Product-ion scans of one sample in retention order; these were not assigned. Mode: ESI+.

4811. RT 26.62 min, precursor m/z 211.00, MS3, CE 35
ProductMz abundance
183.053 999
126.079 76

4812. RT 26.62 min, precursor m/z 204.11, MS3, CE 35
ProductMz abundance
187.157 290
186.067 999
168.969 106
141.125 58
129.078 332
83.955 33

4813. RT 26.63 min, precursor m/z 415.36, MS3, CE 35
ProductMz abundance
397.286 389
358.297 88
287.300 999
271.324 31
269.129 520
241.074 170
230.281 22
229.276 49
130.076 23

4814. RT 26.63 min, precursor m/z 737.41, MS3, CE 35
ProductMz abundance
720.504 999
719.440 779
709.457 62
702.468 168
692.314 42
691.313 59
685.542 22
674.497 43
638.466 80
621.264 24
600.553 50
582.434 237
565.411 78
554.373 48
547.411 23
542.398 571
537.350 27
536.324 99
524.317 425
507.214 23
506.402 59
469.347 24
455.432 146
452.095 23
437.313 120
326.187 23

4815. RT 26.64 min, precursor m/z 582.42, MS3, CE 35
ProductMz abundance
565.209 948
564.197 389
554.367 350
547.286 120
546.571 477
529.512 133
495.262 110
494.468 90
483.194 453
479.203 153
453.314 109
440.446 63
435.494 141
424.379 101
412.351 334
371.357 173
353.223 262
351.695 82
334.097 96
255.549 999
252.125 90
214.261 88
194.107 121

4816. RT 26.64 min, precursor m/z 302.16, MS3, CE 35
ProductMz abundance
284.184 409
256.221 35
205.079 762
186.985 27
173.081 35
155.011 999
147.941 163
130.097 25
126.965 97

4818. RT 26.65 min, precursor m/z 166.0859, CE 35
ProductMz abundance
148.907 99
147.948 25
119.951 999

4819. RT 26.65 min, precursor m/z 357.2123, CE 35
ProductMz abundance
340.272 83
244.115 999
211.016 433
182.992 111
147.021 222
129.951 78

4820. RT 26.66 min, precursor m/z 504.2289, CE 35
ProductMz abundance
487.308 57
486.199 395
469.327 73
468.172 113
371.300 22
358.087 999
340.190 30
329.951 61
313.186 26
260.124 652
245.092 304
243.196 56
147.039 138

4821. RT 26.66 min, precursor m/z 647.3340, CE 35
ProductMz abundance
630.405 80
629.382 999
612.352 88
611.371 145
594.338 49
593.387 21
585.455 21
516.335 338
499.330 36
498.277 170
481.353 26
480.187 26
448.394 217
430.344 80
429.190 158
412.377 21
411.188 127
394.290 36
347.237 55
329.271 29
230.045 32

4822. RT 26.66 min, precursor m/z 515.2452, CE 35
ProductMz abundance
302.137 999

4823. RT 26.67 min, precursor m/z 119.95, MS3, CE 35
ProductMz abundance
93.051 999
91.142 166

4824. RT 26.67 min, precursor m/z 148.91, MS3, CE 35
ProductMz abundance
130.932 999

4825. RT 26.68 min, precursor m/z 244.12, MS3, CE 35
ProductMz abundance
227.152 958
226.116 107
146.943 999
129.997 83
129.270 21
100.876 27

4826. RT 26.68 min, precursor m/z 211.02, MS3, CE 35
ProductMz abundance
183.115 999
166.776 27
125.939 32
69.905 55

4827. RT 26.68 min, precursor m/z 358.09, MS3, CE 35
ProductMz abundance
340.334 96
329.824 76
313.081 55
298.186 44
245.020 999

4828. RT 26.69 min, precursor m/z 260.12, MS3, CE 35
ProductMz abundance
243.197 999
242.058 252
225.173 138
146.976 936
129.920 74
85.799 40

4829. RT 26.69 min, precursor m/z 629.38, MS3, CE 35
ProductMz abundance
612.440 310
611.427 999
594.409 329
593.332 22
516.252 41
498.024 133
483.334 36
481.538 48
480.378 119
464.460 69
463.284 34
462.236 44
452.614 88
430.858 36
430.237 658
429.248 93
413.303 215
412.476 101
411.477 232
377.008 39
367.389 23
347.228 142
329.139 25
317.151 73
298.936 34
283.094 30
282.081 52
266.246 117
222.193 95
195.261 35

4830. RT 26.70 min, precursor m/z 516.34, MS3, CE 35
ProductMz abundance
499.237 227
498.350 999
481.302 125
480.585 48
357.891 40
342.057 31
317.235 217
300.070 106
287.271 32
283.793 25
282.225 32
212.123 61
198.909 37
198.010 23

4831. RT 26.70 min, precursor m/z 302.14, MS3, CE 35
ProductMz abundance
284.117 436
205.094 606
173.073 86
155.058 999
148.050 167
129.951 55
127.076 105

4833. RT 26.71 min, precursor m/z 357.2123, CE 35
ProductMz abundance
340.251 99
339.237 21
244.193 999
211.082 455
183.096 121
147.083 245
130.026 81

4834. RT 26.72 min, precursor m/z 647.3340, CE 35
ProductMz abundance
630.453 100
629.359 999
612.319 94
611.319 156
594.348 35
516.331 441
499.258 64
498.284 217
481.232 56
448.214 260
430.299 153
429.204 162
412.184 25
411.331 146
394.356 53
347.206 56
329.197 48
283.148 25
230.120 38

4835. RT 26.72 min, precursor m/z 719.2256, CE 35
ProductMz abundance
702.287 81
701.169 175
684.241 200
621.370 999
604.384 37
603.295 141
586.355 37
572.157 128
520.316 32
474.233 469
457.239 25
444.099 47
443.090 61
346.281 157
345.288 34
328.173 54
276.084 81

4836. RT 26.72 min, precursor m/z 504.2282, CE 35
ProductMz abundance
487.180 63
486.216 375
469.311 51
468.307 90
358.054 999
340.214 21
329.876 66
313.203 21
260.159 731
245.106 405
243.152 42
242.066 24
217.005 27
146.999 151

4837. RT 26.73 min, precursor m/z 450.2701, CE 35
ProductMz abundance
434.347 110
433.310 61
432.294 193
416.303 145
415.330 541
414.438 71
352.340 99
351.265 584
343.241 36
338.321 80
333.225 78
322.179 75
321.399 20
320.292 40
305.173 22
303.998 159
248.202 21
247.014 245
220.129 26
219.085 117
205.230 85
204.109 999
187.137 78
186.072 395
169.109 33
147.039 49
129.112 84

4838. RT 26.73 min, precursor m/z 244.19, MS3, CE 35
ProductMz abundance
227.093 942
226.059 92
146.990 999
130.002 90
101.027 21

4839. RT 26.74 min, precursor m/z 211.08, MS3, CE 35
ProductMz abundance
183.086 999
167.094 29
126.020 122
70.033 29

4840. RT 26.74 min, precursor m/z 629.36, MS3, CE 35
ProductMz abundance
612.374 434
611.319 999
595.361 42
594.589 174
593.672 73
585.526 143
568.296 30
516.434 43
501.589 26
498.191 152
483.120 29
481.367 103
480.283 293
464.427 28
463.470 24
462.229 55
451.887 35
430.385 808
429.773 75
413.240 78
412.239 83
411.225 93
394.266 42
370.317 82
369.339 55
347.272 135
329.423 43
328.812 61
317.357 29
311.588 30
299.063 58
284.291 26
282.102 47
266.135 161
230.082 27
222.270 24

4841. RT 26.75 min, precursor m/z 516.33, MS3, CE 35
ProductMz abundance
499.184 197
498.278 999
481.381 227
480.277 64
463.330 23
455.611 22
388.177 93
370.048 30
323.078 22
317.284 466
300.144 43
239.117 21

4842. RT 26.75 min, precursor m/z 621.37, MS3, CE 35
ProductMz abundance
604.476 315
603.241 291
591.571 35
586.289 450
492.601 47
475.328 40
474.094 497
457.136 43
456.429 64
439.365 54
429.244 23
364.086 30
346.281 999
345.495 467
328.156 947
318.223 35
315.250 41
310.183 73
298.303 100
293.031 28
283.063 78
282.031 40
277.154 34
276.048 419
270.244 28
259.194 221
258.561 63
240.950 40
216.943 145
186.224 27

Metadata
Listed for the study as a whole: food metagenome, blank sample
Mass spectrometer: LTQ-FT (Thermo Fisher Scientific)
Sample: food: Cheeses (processed); organism: food metagenome
Title: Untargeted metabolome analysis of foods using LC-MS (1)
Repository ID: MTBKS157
